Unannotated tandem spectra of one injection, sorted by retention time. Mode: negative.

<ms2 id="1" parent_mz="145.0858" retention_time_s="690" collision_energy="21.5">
<Mz>115.9193 100.9321 116.9195 83.0486 99.9241 101.0593 101.9323 145.0859 116.9271</Mz>
<int>100 36 12 5 5 5 4 4 2</int>
</ms2>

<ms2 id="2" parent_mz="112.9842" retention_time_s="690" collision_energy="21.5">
<Mz>68.9942 112.9841</Mz>
<int>100 10</int>
</ms2>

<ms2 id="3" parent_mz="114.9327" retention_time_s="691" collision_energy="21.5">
<Mz>114.9326 68.9942 99.9244 97.9296</Mz>
<int>100 66 55 8</int>
</ms2>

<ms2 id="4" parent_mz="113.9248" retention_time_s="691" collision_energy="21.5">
<Mz>68.9942 69.9976 113.9250 97.9301 76.9007</Mz>
<int>100 98 64 5 5</int>
</ms2>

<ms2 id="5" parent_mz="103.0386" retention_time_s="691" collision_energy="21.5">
<Mz>57.0331 103.0385 100.9244 50.0514</Mz>
<int>100 38 16 13</int>
</ms2>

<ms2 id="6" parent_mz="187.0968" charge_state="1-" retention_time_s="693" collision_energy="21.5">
<Mz>187.0966 125.0956 159.8925 158.8918 143.8976 142.8966 163.1185 59.0122 71.8756</Mz>
<int>100 39 13 10 7 6 5 4 4</int>
</ms2>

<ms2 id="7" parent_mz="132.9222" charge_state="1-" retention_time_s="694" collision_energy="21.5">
<Mz>115.9193 132.9221 100.9322 116.9194</Mz>
<int>100 19 5 4</int>
</ms2>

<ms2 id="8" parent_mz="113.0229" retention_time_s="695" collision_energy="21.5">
<Mz>68.9942</Mz>
<int>100</int>
</ms2>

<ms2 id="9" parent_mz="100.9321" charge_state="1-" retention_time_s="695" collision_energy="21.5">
<Mz>100.9321 71.2038 71.2007 57.7729</Mz>
<int>100 14 3 3</int>
</ms2>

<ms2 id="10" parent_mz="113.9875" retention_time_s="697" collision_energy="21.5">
<Mz>69.9976 68.9942 113.9876 103.9777</Mz>
<int>100 95 14 6</int>
</ms2>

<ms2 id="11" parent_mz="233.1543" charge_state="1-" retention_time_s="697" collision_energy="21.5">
<Mz>233.1543 97.2692 219.2720 97.2642 219.2908 77.0888 129.5199 220.4859 65.6407</Mz>
<int>100 3 3 2 2 2 2 2 2</int>
</ms2>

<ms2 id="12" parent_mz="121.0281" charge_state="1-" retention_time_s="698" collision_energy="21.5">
<Mz>121.0282 79.0578 79.9478 73.9916</Mz>
<int>100 5 5 4</int>
</ms2>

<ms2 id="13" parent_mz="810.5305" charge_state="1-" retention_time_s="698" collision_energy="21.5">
<Mz>279.2329 810.5302 112.9842 68.9942 279.2643 505.8315 433.1020 611.8531 546.9634 318.9064 90.0611 79.1046 172.1842</Mz>
<int>100 57 41 7 3 3 3 3 3 2 2 2 2</int>
</ms2>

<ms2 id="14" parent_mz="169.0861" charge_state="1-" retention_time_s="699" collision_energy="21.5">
<Mz>125.0958 169.0860 71.0485 53.9692 115.0831</Mz>
<int>100 29 10 6 6</int>
</ms2>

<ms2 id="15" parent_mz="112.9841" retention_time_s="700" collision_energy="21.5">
<Mz>68.9942 112.9842</Mz>
<int>100 11</int>
</ms2>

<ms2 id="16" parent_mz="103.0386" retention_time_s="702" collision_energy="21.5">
<Mz>57.0331 71.1562 59.0486 71.1520 103.0385 80.8438 90.6615 76.2009</Mz>
<int>100 58 29 29 29 18 17 16</int>
</ms2>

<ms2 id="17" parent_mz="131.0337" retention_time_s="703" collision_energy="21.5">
<Mz>87.0435 113.9249 85.0644 131.0337 80.8764</Mz>
<int>100 78 64 57 35</int>
</ms2>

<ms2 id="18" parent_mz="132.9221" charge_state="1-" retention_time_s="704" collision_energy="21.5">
<Mz>115.9193 132.9221 100.9321 116.9195 130.0286</Mz>
<int>100 21 6 2 2</int>
</ms2>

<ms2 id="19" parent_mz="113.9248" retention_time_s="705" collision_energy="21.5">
<Mz>68.9942 69.9975 113.9251 97.9298</Mz>
<int>100 97 88 19</int>
</ms2>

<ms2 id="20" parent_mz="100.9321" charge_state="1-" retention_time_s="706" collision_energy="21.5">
<Mz>100.9321 84.0192</Mz>
<int>100 3</int>
</ms2>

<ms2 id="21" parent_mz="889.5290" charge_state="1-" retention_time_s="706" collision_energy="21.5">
<Mz>112.9842 68.9942 604.5302 440.9133 441.9188 102.0145 228.8847</Mz>
<int>100 11 3 3 3 2 2</int>
</ms2>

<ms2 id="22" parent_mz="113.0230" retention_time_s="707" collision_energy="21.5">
<Mz>68.9942</Mz>
<int>100</int>
</ms2>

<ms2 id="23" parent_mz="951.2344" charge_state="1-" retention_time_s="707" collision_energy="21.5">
<Mz>165.0399 91.0205 223.0281 239.0592 297.0471 313.0775 92.9999 149.0081 74.9888 148.9173 548.0218 155.9697 632.9478 230.9412 103.0511</Mz>
<int>100 80 52 36 10 9 5 5 4 4 4 4 4 4 4</int>
</ms2>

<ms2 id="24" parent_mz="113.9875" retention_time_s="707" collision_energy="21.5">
<Mz>68.9942 69.9976 113.9874 97.9296 68.9360 51.9720 59.0570</Mz>
<int>100 86 22 11 7 7 6</int>
</ms2>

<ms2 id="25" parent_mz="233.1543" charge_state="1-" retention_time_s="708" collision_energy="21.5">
<Mz>233.1543 188.9415 83.0487 100.0903 75.9011</Mz>
<int>100 4 3 2 2</int>
</ms2>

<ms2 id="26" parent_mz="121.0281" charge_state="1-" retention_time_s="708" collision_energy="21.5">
<Mz>121.0281 97.2654 80.2981 65.7215 55.9406</Mz>
<int>100 16 5 4 4</int>
</ms2>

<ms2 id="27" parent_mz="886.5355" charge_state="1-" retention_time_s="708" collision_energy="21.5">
<Mz>158.9744 115.9193 100.9322 544.0558 411.0974 114.9439 122.9928</Mz>
<int>100 44 16 4 4 3 2</int>
</ms2>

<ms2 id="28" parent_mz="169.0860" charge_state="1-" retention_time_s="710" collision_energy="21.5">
<Mz>125.0958 169.0864 71.2175 71.0486 55.7055 67.1381 57.7621 65.1009 59.8676</Mz>
<int>100 35 25 6 5 5 5 5 4</int>
</ms2>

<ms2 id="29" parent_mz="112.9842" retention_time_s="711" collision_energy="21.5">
<Mz>68.9942 112.9842</Mz>
<int>100 10</int>
</ms2>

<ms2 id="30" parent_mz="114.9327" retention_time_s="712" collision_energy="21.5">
<Mz>114.9326 99.9241 68.9942 97.9297</Mz>
<int>100 64 45 12</int>
</ms2>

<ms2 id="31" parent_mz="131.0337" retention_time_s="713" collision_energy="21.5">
<Mz>113.9247 87.0437 85.0643 131.0337 99.9241 114.8690</Mz>
<int>100 74 46 42 27 22</int>
</ms2>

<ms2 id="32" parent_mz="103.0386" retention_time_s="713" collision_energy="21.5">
<Mz>57.0331 103.0386 59.0487 89.9962</Mz>
<int>100 41 27 18</int>
</ms2>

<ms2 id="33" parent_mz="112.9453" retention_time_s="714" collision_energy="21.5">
<Mz>68.9942</Mz>
<int>100</int>
</ms2>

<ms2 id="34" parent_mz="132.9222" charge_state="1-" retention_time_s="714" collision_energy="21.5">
<Mz>115.9193 132.9221 100.9321 116.9194</Mz>
<int>100 16 5 4</int>
</ms2>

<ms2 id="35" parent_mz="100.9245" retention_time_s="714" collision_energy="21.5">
<Mz>100.9245 97.2684 97.2625 61.1055 84.6863 93.1908</Mz>
<int>100 12 11 6 6 6</int>
</ms2>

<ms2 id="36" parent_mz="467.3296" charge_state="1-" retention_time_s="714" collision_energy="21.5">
<Mz>467.3294 423.3402 51.9264 228.0701 335.0201 217.8127 211.2603 255.1447 370.8981 72.0990 168.0148 120.0359 341.2594 51.9243</Mz>
<int>100 13 6 3 3 3 3 3 3 3 3 3 3 2</int>
</ms2>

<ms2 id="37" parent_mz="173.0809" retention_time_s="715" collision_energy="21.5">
<Mz>173.0809 111.0800 59.0126 99.9244 55.9883</Mz>
<int>100 55 11 7 7</int>
</ms2>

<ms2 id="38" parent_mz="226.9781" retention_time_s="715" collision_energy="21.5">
<Mz>112.9841 219.0204 219.0029 68.9944</Mz>
<int>100 12 11 9</int>
</ms2>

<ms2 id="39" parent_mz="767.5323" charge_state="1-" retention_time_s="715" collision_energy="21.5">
<Mz>767.5350 279.2330 277.2173 280.2367 281.2482 278.2207 282.2522 511.2904 255.2336 219.0351 755.3116 242.0853 612.2234 267.8535 182.1798 62.9929</Mz>
<int>100 44 21 20 19 18 16 13 13 4 3 3 3 3 2 2</int>
</ms2>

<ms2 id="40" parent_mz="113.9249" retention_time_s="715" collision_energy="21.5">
<Mz>69.9976 68.9942 113.9249 97.9298 97.9592</Mz>
<int>100 98 78 10 5</int>
</ms2>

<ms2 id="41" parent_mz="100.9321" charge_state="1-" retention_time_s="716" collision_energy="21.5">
<Mz>100.9321 97.2648 62.1340 63.2012</Mz>
<int>100 4 2 2</int>
</ms2>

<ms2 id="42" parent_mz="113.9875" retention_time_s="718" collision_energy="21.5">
<Mz>68.9942 69.9976 113.9878 97.9299 73.0483 78.0312</Mz>
<int>100 85 14 7 4 3</int>
</ms2>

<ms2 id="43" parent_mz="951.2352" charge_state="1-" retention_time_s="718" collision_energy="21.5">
<Mz>165.0398 91.0206 223.0280 239.0596 297.0482 70.9442 313.0789 70.9486 149.0080 547.4341 92.9998 511.4835 718.8373 329.0803 500.9004 204.1937 297.0787 74.9893</Mz>
<int>100 82 47 35 17 13 9 8 5 4 4 4 4 3 3 3 3 3</int>
</ms2>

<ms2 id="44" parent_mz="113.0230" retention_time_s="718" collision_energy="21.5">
<Mz>68.9942</Mz>
<int>100</int>
</ms2>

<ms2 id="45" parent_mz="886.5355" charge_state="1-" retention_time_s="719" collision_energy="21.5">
<Mz>158.9744 115.9193 100.9321</Mz>
<int>100 43 18</int>
</ms2>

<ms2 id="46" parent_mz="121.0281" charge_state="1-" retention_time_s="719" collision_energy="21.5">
<Mz>121.0282 70.6733 70.6690 56.7426 56.8382</Mz>
<int>100 13 8 3 3</int>
</ms2>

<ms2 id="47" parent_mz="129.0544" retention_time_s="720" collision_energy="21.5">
<Mz>71.2151 129.0543 85.0280 95.6422 54.7525 90.5190</Mz>
<int>100 31 31 22 22 20</int>
</ms2>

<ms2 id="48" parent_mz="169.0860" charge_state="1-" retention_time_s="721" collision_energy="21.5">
<Mz>125.0959 169.0859 71.0484 155.1375</Mz>
<int>100 33 8 6</int>
</ms2>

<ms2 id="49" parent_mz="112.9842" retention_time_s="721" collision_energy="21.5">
<Mz>68.9942 112.9842</Mz>
<int>100 11</int>
</ms2>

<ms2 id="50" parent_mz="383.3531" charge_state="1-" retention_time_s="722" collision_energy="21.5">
<Mz>383.3531 70.9085</Mz>
<int>100 1</int>
</ms2>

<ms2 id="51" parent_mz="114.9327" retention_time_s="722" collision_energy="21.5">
<Mz>114.9326 99.9243 68.9942 97.9298</Mz>
<int>100 78 48 12</int>
</ms2>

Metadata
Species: Solanum lycopersicum
Acquired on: Thermo Q Exactive Plus Orbitrap
Preparation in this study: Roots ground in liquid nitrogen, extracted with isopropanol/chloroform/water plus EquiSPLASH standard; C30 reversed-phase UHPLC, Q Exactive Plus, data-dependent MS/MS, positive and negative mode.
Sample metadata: extract: isopropanol/chloroform/methanol lipid extraction; treatment: control (no waterlogging); method: C30 reversed phase, negative mode; strain: Moneymaker; material: roots
Data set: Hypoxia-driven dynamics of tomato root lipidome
